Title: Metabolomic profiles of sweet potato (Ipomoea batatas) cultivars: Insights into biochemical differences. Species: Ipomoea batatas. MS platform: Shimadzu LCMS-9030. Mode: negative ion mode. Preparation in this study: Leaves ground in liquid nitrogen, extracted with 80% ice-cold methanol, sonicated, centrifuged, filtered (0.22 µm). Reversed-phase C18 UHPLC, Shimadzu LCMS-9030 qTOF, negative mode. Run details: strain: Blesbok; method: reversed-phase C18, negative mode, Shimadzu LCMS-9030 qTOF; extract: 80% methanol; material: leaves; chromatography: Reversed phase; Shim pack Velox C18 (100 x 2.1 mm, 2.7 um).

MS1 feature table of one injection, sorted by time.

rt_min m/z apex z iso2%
3.75 837.1917 9.4e2 - -
3.75 561.1260 2.5e3 1 -
3.75 471.1517 2.2e3 - -
3.75 678.1772 1.7e3 1 -
3.75 665.1703 1.5e3 - -
3.75 545.1329 1.5e3 - -
3.75 437.2031 1.3e3 - -
3.75 425.1117 1.3e3 - -
3.75 895.2006 1.0e3 - -
3.75 393.0384 9.7e2 - -
3.75 531.2241 9.4e2 - -
3.75 449.1098 2.9e3 1 -
3.75 563.2355 2.9e3 1 22
3.75 439.1242 2.6e3 - -
3.75 347.0782 1.8e3 2 -
3.75 435.0945 1.8e3 - -
3.75 605.1429 1.7e3 - -
3.75 433.2069 1.3e3 - -
3.75 772.1771 1.3e3 2 -
3.75 475.1453 1.3e3 - -
3.75 553.2064 1.1e3 - -
3.75 979.2177 1.0e3 - -
3.75 403.0671 9.3e2 - -
3.76 517.2332 3.5e3 1 -
3.76 383.1385 1.6e3 - -
3.76 875.2012 1.4e3 1 -
3.76 691.1465 1.3e3 - -
3.76 413.1457 1.3e3 - -
3.76 531.2398 1.2e3 - -
3.76 586.2500 1.1e3 - -
3.76 695.3030 1.6e3 - -
3.76 473.1105 1.1e3 - -
3.76 427.1822 3.0e3 1 -
3.76 663.1737 2.5e3 1 50
3.76 755.1879 2.1e3 1 -
3.76 573.0567 1.8e3 - -
3.76 857.2130 1.6e3 - -
3.76 439.1075 1.5e3 - -
3.76 609.1471 9.8e2 - -
3.77 763.2063 2.4e3 1 -
3.77 833.1983 2.1e3 1 -
3.77 707.1562 1.6e3 - -
3.77 809.2131 9.7e2 - -
3.77 799.2142 9.7e2 - -
3.77 741.2095 2.3e3 - -
3.77 985.2133 1.3e3 - -
3.77 836.2111 1.1e3 - -
3.77 899.1732 9.6e2 - -
3.77 873.1906 3.3e3 1 -
3.77 517.6440 2.3e3 - -
3.77 853.2226 1.5e3 1 -
3.78 955.2378 2.5e3 1 -
3.78 883.2304 1.5e3 1 -
3.78 742.2108 9.1e2 - -
3.79 515.7833 3.0e3 - -
3.79 516.6918 2.9e3 - -
3.79 516.7174 2.9e3 - -
3.79 515.7327 3.8e3 - -
3.79 515.9394 3.7e3 - -
3.79 515.8848 3.4e3 - -
3.79 515.5690 3.3e3 - -
3.79 517.7596 3.1e3 - -
3.79 517.6212 1.4e3 - -
3.79 514.9158 1.1e3 - -
3.79 516.5869 3.5e3 2 -
3.79 516.3135 2.5e3 - -
3.79 515.5337 2.0e3 - -
3.79 516.8739 1.8e3 - -
3.80 515.5147 3.4e3 - -
3.80 516.5559 2.8e3 2 -
3.80 517.2968 1.6e3 1 -
3.80 306.1095 1.6e3 - -
3.80 822.3754 1.1e3 - -
3.80 518.6107 1.1e3 - -
3.80 516.0159 3.7e3 - -
3.80 516.9035 1.9e3 - -
3.80 516.3955 2.9e3 - -
3.80 515.9950 2.6e3 - -
3.80 257.0564 2.5e3 - -
3.80 516.2105 2.2e3 - -
3.80 927.2615 1.5e3 - -
3.81 515.8346 3.3e3 - -
3.81 516.0783 2.6e3 - -
3.81 516.8050 2.4e3 - -
3.81 518.6471 1.2e3 - -
3.81 517.0183 1.9e3 - -
3.81 517.8575 9.5e2 - -
3.82 135.0448 2.4e3 - -
3.82 899.2614 2.1e3 - -
3.82 179.0348 2.2e3 - -
3.82 517.4822 1.1e3 - -
3.82 515.0229 2.9e3 - -
3.82 355.0938 1.9e3 - -
3.83 897.9043 9.7e2 - -
3.83 515.9952 2.3e3 - -
3.83 981.2711 1.1e3 - -
3.83 517.7026 2.1e3 - -
3.83 821.3893 1.3e3 - -
3.83 517.3417 1.1e3 - -
3.83 898.0590 1.1e3 - -
3.83 518.6749 1.0e3 - -
3.83 178.9936 9.4e2 - -
3.84 900.2831 1.1e3 - -
3.84 849.2355 1.1e3 - -
3.84 897.4319 1.7e3 - -
3.84 898.0042 1.3e3 - -
3.84 516.0470 3.5e3 - -
3.84 289.0752 2.8e3 - -
3.84 898.2641 2.8e3 - -
3.84 302.0388 2.4e3 1 -
3.84 898.4550 1.5e3 - -
3.84 899.0133 1.2e3 - -
3.84 898.6488 1.1e3 - -
3.84 898.9417 1.1e3 2 -
3.85 515.8596 3.0e3 - -
3.85 898.9076 1.4e3 3 -
3.85 967.2929 3.4e3 1 34
3.85 411.1333 1.9e3 - -
3.86 515.4860 3.6e3 - -
3.86 899.2756 2.0e3 - -
3.86 353.1977 2.0e3 - -
3.86 585.1650 1.7e3 1 -
3.86 515.3675 1.7e3 - -
3.86 897.4512 1.6e3 - -
3.86 897.8558 1.4e3 - -
3.86 599.1452 1.3e3 - -
3.86 494.1031 1.2e3 - -
3.86 433.2085 3.2e3 1 -
3.86 753.0782 2.1e3 1 -
3.86 453.0979 1.9e3 - -
3.86 543.0460 1.2e3 - -
3.86 887.2070 1.2e3 - -
3.86 919.1035 2.1e3 1 -
3.86 371.0776 1.7e3 - -
3.86 517.7311 1.6e3 - -
3.86 565.2497 1.3e3 - -
3.86 558.0645 1.3e3 - -
3.86 461.1115 9.7e2 - -
3.87 535.1101 1.9e3 - -
3.87 517.8086 1.2e3 - -
3.87 803.1836 9.3e2 - -
3.87 516.6374 3.2e3 - -
3.87 354.0027 1.7e3 - -
3.87 597.1009 3.7e3 - -
3.87 516.2103 2.1e3 - -
3.87 897.3825 9.7e2 - -
3.87 518.7022 9.1e2 - -
3.88 516.2347 3.4e3 - -
3.88 516.7438 3.4e3 - -
3.88 517.5147 1.5e3 - -
3.88 517.7846 1.2e3 - -
3.88 491.1203 1.1e3 - -
3.88 516.3433 2.4e3 - -
3.88 515.9954 2.4e3 - -
3.88 415.1283 2.4e3 - -
3.88 927.1869 1.7e3 1 -
3.88 514.9390 1.5e3 - -
3.88 615.0965 1.5e3 - -
3.88 514.8335 9.3e2 - -
3.89 516.4733 2.6e3 - -
3.89 899.2313 2.1e3 - -
3.89 937.2828 1.4e3 1 -
3.89 601.1211 2.8e3 - -
3.89 609.1467 2.0e3 - -
3.89 993.2334 1.3e3 - -
3.89 512.9592 1.1e3 - -
3.89 512.1005 1.0e3 - -
3.89 515.7324 3.9e3 - -
3.89 516.6640 3.8e3 1 -
3.89 614.0971 3.6e3 - -
3.89 516.7740 3.5e3 - -
3.89 516.5027 2.7e3 3 -
3.89 516.3665 2.7e3 1 -
3.89 516.5292 2.3e3 - -
3.89 515.0476 2.2e3 - -
3.89 725.1714 1.1e3 - -
3.89 985.2742 1.1e3 - -
3.90 515.9401 3.6e3 2 -
3.90 517.5945 2.3e3 - -
3.90 519.1279 2.1e3 - -
3.90 354.0143 1.2e3 - -
3.90 519.2504 1.0e3 - -
3.90 516.3136 2.5e3 - -
3.90 598.1051 1.1e3 - -
3.90 820.2205 2.1e3 - -
3.90 990.2408 2.1e3 - -
3.90 518.2141 1.3e3 - -
3.90 173.0450 1.3e3 - -
3.90 513.1642 1.3e3 - -
3.90 191.0185 1.2e3 - -
3.90 602.1253 1.0e3 - -
3.91 953.2207 1.8e3 1 -
3.91 849.2603 1.1e3 - -
3.91 401.1442 9.4e2 - -
3.91 519.2418 1.5e3 - -
3.92 635.1427 1.6e3 - -
3.92 865.1824 1.3e3 - -
3.92 515.8124 3.8e3 - -
3.92 611.1175 1.2e3 - -
3.92 347.0781 1.1e3 - -
